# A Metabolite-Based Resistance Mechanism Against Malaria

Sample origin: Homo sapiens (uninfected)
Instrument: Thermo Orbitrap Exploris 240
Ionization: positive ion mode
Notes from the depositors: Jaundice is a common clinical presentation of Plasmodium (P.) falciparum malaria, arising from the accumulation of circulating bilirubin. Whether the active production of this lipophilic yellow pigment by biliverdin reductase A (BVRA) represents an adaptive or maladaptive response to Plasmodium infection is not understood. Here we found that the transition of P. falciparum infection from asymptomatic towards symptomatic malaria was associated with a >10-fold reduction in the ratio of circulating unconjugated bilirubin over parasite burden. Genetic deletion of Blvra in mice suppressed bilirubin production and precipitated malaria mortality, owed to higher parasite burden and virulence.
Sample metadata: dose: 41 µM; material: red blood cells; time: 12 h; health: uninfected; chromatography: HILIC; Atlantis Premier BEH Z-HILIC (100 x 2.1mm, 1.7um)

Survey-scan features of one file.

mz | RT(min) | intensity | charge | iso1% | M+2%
893.7014 | 15.12 | 1.5e5 | - | - | -
721.0477 | 15.12 | 1.2e5 | - | - | -
896.8200 | 15.12 | 1.2e5 | - | - | -
794.9993 | 15.12 | 1.1e5 | - | - | -
182.1649 | 15.12 | 6.0e4 | - | - | -
799.1053 | 15.13 | 1.9e5 | - | - | -
891.5871 | 15.13 | 1.9e5 | - | - | -
802.4717 | 15.13 | 1.4e5 | - | - | -
756.2996 | 15.13 | 1.2e5 | - | - | -
858.1160 | 15.13 | 1.0e5 | - | - | -
842.8890 | 15.13 | 1.0e5 | - | - | -
837.5544 | 15.13 | 8.5e4 | - | - | -
839.7772 | 15.13 | 7.1e4 | 3 | 199 | -
88.5797 | 15.13 | 6.0e4 | - | - | -
140.9955 | 15.13 | 5.4e4 | - | - | -
838.0521 | 15.15 | 1.6e5 | - | - | -
794.1561 | 15.15 | 1.3e5 | - | - | -
839.7215 | 15.15 | 1.2e5 | - | - | -
779.3356 | 15.15 | 1.1e5 | - | - | -
838.4411 | 15.15 | 9.7e4 | - | - | -
894.4075 | 15.15 | 6.7e4 | - | - | -
847.6586 | 15.15 | 6.5e4 | - | - | -
805.7412 | 15.16 | 2.2e5 | - | - | -
893.5278 | 15.16 | 1.4e5 | - | - | -
802.2606 | 15.16 | 1.3e5 | - | - | -
894.4690 | 15.16 | 1.3e5 | - | - | -
723.3835 | 15.16 | 1.2e5 | - | - | -
888.5272 | 15.16 | 1.1e5 | - | - | -
757.7515 | 15.16 | 1.1e5 | - | - | -
839.8324 | 15.16 | 8.9e4 | - | - | -
845.6622 | 15.16 | 7.8e4 | - | - | -
889.4699 | 15.16 | 6.9e4 | - | - | -
897.8763 | 15.16 | 6.6e4 | - | - | -
887.7647 | 15.16 | 6.0e4 | - | - | -
802.4189 | 15.18 | 1.5e5 | - | - | -
885.6403 | 15.18 | 1.5e5 | - | - | -
837.8861 | 15.18 | 8.2e4 | - | - | -
846.6072 | 15.19 | 1.4e5 | - | - | -
758.5020 | 15.19 | 1.0e5 | - | - | -
837.1091 | 15.21 | 1.4e5 | - | - | -
167.0125 | 15.22 | 4.0e5 | - | - | -
186.9807 | 15.22 | 2.2e5 | - | - | -
838.7198 | 15.22 | 1.8e5 | - | - | -
892.3528 | 15.22 | 1.3e5 | - | - | -
842.9990 | 15.22 | 1.3e5 | - | - | -
805.4773 | 15.24 | 1.5e5 | - | - | -
805.7935 | 15.24 | 1.4e5 | - | - | -
839.3881 | 15.24 | 1.4e5 | - | - | -
794.2085 | 15.24 | 1.3e5 | - | - | -
836.9407 | 15.24 | 1.1e5 | - | - | -
845.2207 | 15.24 | 9.8e4 | - | - | -
892.5276 | 15.24 | 8.8e4 | - | - | -
896.9945 | 15.24 | 8.6e4 | - | - | -
837.3293 | 15.24 | 8.6e4 | - | - | -
759.4017 | 15.25 | 3.0e5 | - | - | -
896.4664 | 15.25 | 1.9e5 | - | - | -
723.2404 | 15.25 | 1.8e5 | - | - | -
894.5246 | 15.25 | 1.5e5 | - | - | -
798.5259 | 15.25 | 1.5e5 | - | - | -
794.0497 | 15.25 | 1.4e5 | - | - | -
890.1182 | 15.25 | 1.2e5 | - | - | -
756.4502 | 15.25 | 1.1e5 | - | - | -
888.8204 | 15.25 | 9.7e4 | - | - | -
779.8827 | 15.25 | 8.9e4 | - | - | -
892.5876 | 15.25 | 8.2e4 | - | - | -
846.3839 | 15.25 | 7.6e4 | - | - | -
895.4083 | 15.25 | 6.9e4 | - | - | -
891.7046 | 15.27 | 2.2e5 | - | - | -
850.5594 | 15.27 | 1.9e5 | - | - | -
839.4989 | 15.27 | 1.7e5 | - | - | -
759.0992 | 15.27 | 1.3e5 | - | - | -
842.8320 | 15.27 | 1.1e5 | - | - | -
842.9448 | 15.27 | 1.1e5 | - | - | -
793.9449 | 15.27 | 1.0e5 | - | - | -
896.8203 | 15.27 | 9.8e4 | - | - | -
210.1096 | 15.27 | 8.5e4 | - | - | -
848.9952 | 15.27 | 6.5e4 | - | - | -
88.5504 | 15.27 | 5.7e4 | - | - | -
843.4988 | 15.28 | 3.8e5 | - | - | -
890.3524 | 15.28 | 3.0e5 | - | - | -
839.0531 | 15.28 | 2.0e5 | - | - | -
850.1694 | 15.28 | 1.5e5 | - | - | -
793.2605 | 15.28 | 1.4e5 | 1 | 52 | -
839.2211 | 15.28 | 1.4e5 | - | - | -
843.0554 | 15.28 | 9.7e4 | - | - | -
845.0546 | 15.28 | 8.9e4 | - | - | -
759.6526 | 15.30 | 3.1e5 | - | - | -
893.9954 | 15.30 | 3.1e5 | - | - | -
794.6306 | 15.30 | 1.9e5 | - | - | -
757.7026 | 15.30 | 1.8e5 | - | - | -
589.0435 | 15.30 | 1.6e5 | - | - | -
892.4686 | 15.30 | 1.3e5 | - | - | -
888.4683 | 15.30 | 1.3e5 | - | - | -
723.2878 | 15.30 | 1.2e5 | - | - | -
779.7914 | 15.30 | 1.2e5 | - | - | -
889.0582 | 15.30 | 9.0e4 | - | - | -
847.6044 | 15.30 | 6.5e4 | - | - | -
251.1850 | 15.30 | 5.8e4 | - | - | -
584.0881 | 15.32 | 6.3e5 | 1 | 19 | -
114.0660 | 15.32 | 3.9e5 | - | - | -
405.0090 | 15.32 | 3.8e5 | - | - | -
893.7601 | 15.32 | 2.4e5 | - | - | -
797.6853 | 15.32 | 1.3e5 | - | - | -
795.5783 | 15.32 | 1.3e5 | - | - | -
886.3490 | 15.32 | 1.2e5 | - | - | -
887.1737 | 15.32 | 1.1e5 | - | - | -
839.1660 | 15.32 | 9.4e4 | - | - | -
422.0355 | 15.33 | 1.7e5 | - | - | -
795.4731 | 15.33 | 1.5e5 | - | - | -
858.4489 | 15.33 | 1.5e5 | - | - | -
839.1090 | 15.33 | 1.5e5 | - | - | -
723.3829 | 15.33 | 1.4e5 | - | - | -
755.1500 | 15.33 | 1.1e5 | - | - | -
894.6440 | 15.33 | 1.0e5 | - | - | -
758.2511 | 15.33 | 9.6e4 | - | - | -
837.6090 | 15.33 | 7.6e4 | - | - | -
792.2609 | 15.33 | 7.3e4 | - | - | -
797.8949 | 15.35 | 1.6e5 | - | - | -
799.9436 | 15.35 | 1.4e5 | - | - | -
839.9983 | 15.35 | 1.0e5 | - | - | -
756.6508 | 15.35 | 1.0e5 | - | - | -
795.0530 | 15.35 | 8.8e4 | - | - | -
757.6018 | 15.36 | 2.4e5 | - | - | -
799.6840 | 15.36 | 1.6e5 | - | - | -
837.7202 | 15.36 | 1.2e5 | - | - | -
847.1084 | 15.36 | 1.2e5 | - | - | -
757.9518 | 15.36 | 1.1e5 | - | - | -
755.2472 | 15.36 | 1.0e5 | - | - | -
889.2343 | 15.36 | 8.7e4 | - | - | -
813.2684 | 15.36 | 8.6e4 | - | - | -
897.0531 | 15.36 | 7.9e4 | - | - | -
798.4749 | 15.38 | 1.7e5 | - | - | -
845.6621 | 15.38 | 1.2e5 | - | - | -
888.5276 | 15.38 | 1.2e5 | - | - | -
892.4114 | 15.38 | 1.0e5 | - | - | -
858.5042 | 15.38 | 9.3e4 | - | - | -
893.1757 | 15.39 | 2.9e5 | - | - | -
844.8320 | 15.39 | 2.0e5 | - | - | -
794.8416 | 15.39 | 1.8e5 | - | - | -
893.5876 | 15.39 | 1.2e5 | - | - | -
896.2891 | 15.39 | 1.0e5 | - | - | -
896.3498 | 15.39 | 1.0e5 | - | - | -
151.0963 | 15.39 | 9.8e4 | - | - | -
798.3695 | 15.41 | 2.8e5 | - | - | -
723.2877 | 15.41 | 2.0e5 | - | - | -
888.4098 | 15.41 | 1.8e5 | - | - | -
839.8329 | 15.41 | 1.7e5 | - | - | -
802.3651 | 15.41 | 1.0e5 | - | - | -
795.3653 | 15.41 | 8.8e4 | - | - | -
801.8914 | 15.41 | 7.6e4 | - | - | -
802.4193 | 15.42 | 2.1e5 | - | - | -
796.5808 | 15.42 | 1.4e5 | - | - | -
303.8833 | 15.42 | 1.4e5 | - | - | -
756.6012 | 15.42 | 1.3e5 | - | - | -
158.9611 | 15.42 | 1.1e5 | - | - | -
494.8111 | 15.42 | 1.0e5 | - | - | -
847.2756 | 15.42 | 8.0e4 | - | - | -
287.0804 | 15.42 | 7.9e4 | - | - | -
842.9993 | 15.44 | 1.9e5 | - | - | -
798.0006 | 15.44 | 1.9e5 | - | - | -
840.7237 | 15.44 | 1.9e5 | - | - | -
858.1703 | 15.44 | 1.7e5 | - | - | -
796.6854 | 15.44 | 1.6e5 | - | - | -
892.2930 | 15.44 | 1.4e5 | - | - | -
802.2078 | 15.44 | 1.3e5 | - | - | -
756.9506 | 15.44 | 9.8e4 | - | - | -
759.8985 | 15.44 | 9.7e4 | - | - | -
794.1550 | 15.44 | 7.9e4 | - | - | -
185.9831 | 15.45 | 2.5e5 | - | - | -
813.1621 | 15.45 | 1.2e5 | - | - | -
128.0704 | 15.45 | 1.0e5 | - | - | -
893.1155 | 15.47 | 3.3e5 | - | - | -
799.0517 | 15.47 | 2.7e5 | - | - | -
688.4102 | 15.47 | 1.9e5 | - | - | -
688.5016 | 15.47 | 1.7e5 | - | - | -
795.1545 | 15.47 | 1.6e5 | - | - | -
760.0473 | 15.47 | 1.5e5 | - | - | -
798.5265 | 15.47 | 1.5e5 | - | - | -
802.1541 | 15.47 | 1.4e5 | - | - | -
813.3209 | 15.47 | 1.3e5 | - | - | -
888.9396 | 15.47 | 1.3e5 | - | - | -
760.0978 | 15.47 | 1.1e5 | - | - | -
849.3856 | 15.47 | 1.0e5 | - | - | -
887.4672 | 15.48 | 1.8e5 | - | - | -
841.8903 | 15.48 | 1.8e5 | - | - | -
894.3477 | 15.48 | 1.8e5 | - | - | -
843.2216 | 15.48 | 1.8e5 | - | - | -
795.2609 | 15.48 | 1.6e5 | - | - | -
888.9977 | 15.48 | 1.1e5 | - | - | -
894.2902 | 15.50 | 1.8e5 | - | - | -
758.4011 | 15.50 | 1.8e5 | - | - | -
892.1159 | 15.50 | 1.5e5 | - | - | -
886.4684 | 15.50 | 1.4e5 | - | - | -
892.4689 | 15.50 | 1.4e5 | - | - | -
759.9475 | 15.50 | 1.1e5 | - | - | -
805.4235 | 15.50 | 1.0e5 | - | - | -
888.2334 | 15.52 | 2.3e5 | - | - | -
838.2751 | 15.52 | 2.0e5 | - | - | -
779.3355 | 15.52 | 1.9e5 | - | - | -
892.8795 | 15.52 | 1.9e5 | - | - | -
